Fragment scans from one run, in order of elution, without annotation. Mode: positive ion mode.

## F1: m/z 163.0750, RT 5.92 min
strong (>30%): 105.033 163.072

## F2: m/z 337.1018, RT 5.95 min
strong (>30%): 337.105
medium (5-30%): 125.098 135.083 153.064 163.111 166.093 183.106 191.031 199.145 259.154 272.889 287.087 287.144 289.179 293.015 293.210 312.149 321.246 335.179 335.221
weak (<5%): 159.120

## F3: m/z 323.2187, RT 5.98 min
strong (>30%): 323.218
medium (5-30%): 95.081 137.097 181.152 209.091 265.128 271.086 277.113 283.159 287.259 321.242
weak (<5%): 279.235

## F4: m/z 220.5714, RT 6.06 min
strong (>30%): 105.034 153.027 215.022
medium (5-30%): 107.056 109.106 112.992 137.020 148.999 160.989 161.101 163.073 179.006 194.982 197.010 200.992 209.062 212.988 216.003 217.032

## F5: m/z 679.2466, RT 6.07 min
strong (>30%): 337.104 337.194 365.134
medium (5-30%): 150.124 185.154 205.070 231.122 233.118 243.133 255.092 259.128 319.076 319.193 320.205 321.921 329.215 331.173 335.141 335.218 336.219 339.110 340.696 355.239 361.190 366.138 391.138 427.182 460.749 524.356 551.270 569.376 660.401 665.296 668.716 675.381 676.811

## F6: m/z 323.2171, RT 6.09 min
strong (>30%): 323.221
medium (5-30%): 97.068 105.028 107.085 110.105 135.125 151.075 175.155 193.123 209.180 259.144 266.187 280.095 305.245 307.263 315.154 321.255
weak (<5%): 97.100

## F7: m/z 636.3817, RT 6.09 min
strong (>30%): 365.136
medium (5-30%): 123.039 159.105 191.111 193.126 234.971 247.171 253.095 268.208 283.162 295.151 297.240 308.168 334.203 337.143 337.279 351.129 361.141 366.143 382.120 396.667 417.161 433.302 447.302 451.342 460.266 467.739 486.337 498.854 504.278 531.307 533.779 539.130 543.049 633.374 633.830

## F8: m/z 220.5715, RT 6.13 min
strong (>30%): 105.035 175.047 191.050 200.062 215.023
medium (5-30%): 106.037 148.977 153.022 158.962 163.037 166.167 178.999 184.991 197.012 207.054 209.065 210.140 216.027

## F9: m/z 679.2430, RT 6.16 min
strong (>30%): 337.105 365.134 366.140
medium (5-30%): 85.027 105.034 133.086 149.096 155.113 161.095 274.869 277.182 281.235 291.184 299.173 305.182 309.168 336.240 337.227 339.091 339.219 353.173 364.753 367.141 385.158 398.088 432.893 435.237 435.295 439.193 508.333 531.779 537.322 556.397 597.962 662.407 677.427

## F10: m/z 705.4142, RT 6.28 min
strong (>30%): 123.119 131.071 175.095 193.126 228.095 231.043 237.149 243.866 253.187 305.896 317.154 352.175 365.131 397.226 399.659 408.124 412.068 436.007 441.216 446.717 460.219 471.347 479.240 515.244 522.288 595.346 670.732 689.448 698.130 699.367 701.485 702.388 702.425 702.909 702.943 703.386

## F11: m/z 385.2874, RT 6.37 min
strong (>30%): 385.292
medium (5-30%): 190.952 219.026 245.069 245.109 252.079 253.083 255.178 271.194 285.173 322.050 327.184 349.289 368.395 369.202 383.152 383.195 383.223

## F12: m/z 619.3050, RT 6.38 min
strong (>30%): 619.312
medium (5-30%): 133.091 138.132 140.072 201.125 206.963 221.138 223.112 239.095 246.108 251.179 263.190 293.210 307.152 309.137 315.150 338.073 362.141 363.252 363.890 365.229 374.667 384.284 389.265 395.205 431.275 476.015 499.352 521.065 543.119 558.378 573.333 573.404 598.899 617.388 617.415

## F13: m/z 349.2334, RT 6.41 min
strong (>30%): 349.234
medium (5-30%): 97.100 113.102 172.833 216.062 249.144 257.113 261.171 268.877 331.761

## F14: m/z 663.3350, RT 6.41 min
strong (>30%): 663.335
medium (5-30%): 96.045 127.072 199.091 210.083 211.146 265.103 269.142 277.100 293.169 336.270 345.073 363.211 365.134 367.329 377.149 381.264 431.209 437.305 455.235 483.019 494.217 495.338 496.917 528.712 532.244 543.377 549.332 556.661 559.286 561.384 563.414 640.375 643.417 655.086 661.394

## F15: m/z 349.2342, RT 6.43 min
strong (>30%): 223.124 349.237
medium (5-30%): 95.104 149.014 227.056 235.087 256.044 328.179 331.307 347.178 347.256

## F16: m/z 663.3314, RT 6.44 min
strong (>30%): 663.338
medium (5-30%): 123.057 159.115 179.094 197.104 207.129 244.972 247.064 259.186 265.180 291.252 320.194 336.117 339.180 349.221 355.250 366.139 385.139 449.242 461.164 543.378 544.379 561.379 565.103 584.439 595.351 599.396 613.071 622.277 628.707 635.325 637.395 653.474 660.530 661.304 661.382

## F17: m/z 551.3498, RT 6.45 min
strong (>30%): 95.052 144.072 155.109 171.078 177.111 238.950 239.122 245.068 249.138 271.132 307.183 311.266 316.205 339.180 340.674 352.254 362.918 366.089 383.745 386.238 401.150 428.739 431.250 442.757 455.226 473.346 474.200 476.289 480.802 489.179 493.301 501.183 528.000 533.057 537.010 549.328

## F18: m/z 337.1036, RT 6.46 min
strong (>30%): 337.103
medium (5-30%): 149.133 179.104 205.121 251.043 264.921 273.152 291.154 295.109 330.014 330.279 334.865 335.190 335.222 335.245

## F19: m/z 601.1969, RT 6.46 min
strong (>30%): 601.200
medium (5-30%): 172.122 203.053 207.131 214.131 217.114 233.085 244.081 253.140 263.047 271.135 312.893 318.173 333.246 338.871 347.226 363.301 364.205 373.191 381.088 382.102 385.330 418.990 464.163 477.802 479.163 480.171 487.915 493.301 531.045 562.054 578.044 583.361 584.323 589.311 599.351

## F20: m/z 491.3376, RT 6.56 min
strong (>30%): 149.130 265.150 283.156 284.166 301.171 471.260 489.380
medium (5-30%): 83.085 95.131 109.100 181.092 191.042 202.106 259.102 263.138 277.096 283.115 301.105 301.144 302.174 319.175 320.186 323.857 343.207 360.751 373.237 397.313 417.027 433.196 441.232 443.159 458.332 481.784 488.368 489.270 489.312

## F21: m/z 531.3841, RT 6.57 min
strong (>30%): 531.388
medium (5-30%): 131.072 133.084 173.100 185.132 187.153 198.039 215.091 215.132 251.144 252.129 265.148 279.198 288.073 289.165 296.959 297.254 307.200 317.211 319.189 331.165 346.006 351.103 383.284 389.186 434.266 452.002 471.312 498.080 500.140 508.005 512.359 514.335 524.333 529.325 529.366

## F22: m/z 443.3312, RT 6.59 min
strong (>30%): 443.336
medium (5-30%): 76.073 85.101 89.061 90.965 118.089 136.925 141.092 195.085 207.940 212.140 241.143 263.086 277.129 279.039 327.015 345.217 365.164 372.192 385.197 389.194 401.241 401.780 401.908 403.186 411.179 419.173 423.293 436.364 441.317

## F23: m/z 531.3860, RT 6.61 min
strong (>30%): 531.384
medium (5-30%): 170.108 175.129 195.068 221.114 233.067 245.134 250.154 269.191 289.125 291.256 301.060 301.161 307.927 325.235 333.184 337.202 342.256 345.151 383.257 383.675 388.209 440.267 441.183 441.668 463.219 473.303 483.294 507.472 507.992 511.414 512.409 515.299 528.332 529.284 529.353

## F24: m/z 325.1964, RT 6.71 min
strong (>30%): 325.194
medium (5-30%): 111.078 134.106 173.134 183.103 233.173 269.135 270.906 276.066 278.075 280.234 307.141 323.180

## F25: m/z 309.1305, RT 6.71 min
strong (>30%): 309.129
medium (5-30%): 97.101 121.105 218.025 249.188 263.177 271.903 290.889 307.155 307.221 307.249

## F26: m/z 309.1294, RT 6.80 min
strong (>30%): 309.131
medium (5-30%): 115.074 122.106 173.145 200.857 202.874 218.990 235.175 251.090 289.020 291.168 293.261 297.357 307.151 307.249

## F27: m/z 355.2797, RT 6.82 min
strong (>30%): 355.280
medium (5-30%): 93.076 117.050 131.065 137.092 141.957 165.093 167.064 201.015 204.184 217.070 222.027 263.238 331.309 339.194 344.925 353.168 353.285 353.327
weak (<5%): 175.192 240.899 263.267

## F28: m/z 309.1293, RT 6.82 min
strong (>30%): 309.131
medium (5-30%): 151.099 171.101 185.010 236.882 237.222 240.917 269.141 285.170 292.228 307.211

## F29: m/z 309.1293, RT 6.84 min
strong (>30%): 309.130
medium (5-30%): 95.085 135.120 136.985 152.100 201.868 207.100 243.055 243.213 248.158 254.828 258.913 276.874 281.051 285.186 304.793 307.223
weak (<5%): 293.080 295.101

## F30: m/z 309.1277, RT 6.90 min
strong (>30%): 309.131
medium (5-30%): 122.071 159.030 162.910 177.111 218.866 233.069 287.151 307.228

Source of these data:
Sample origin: Homo sapiens
Mass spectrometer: maXis
Method: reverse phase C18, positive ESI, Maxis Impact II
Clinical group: healthy
Time: Week 6
Material: skin swab, upper back
Project: Lululemon clothes study
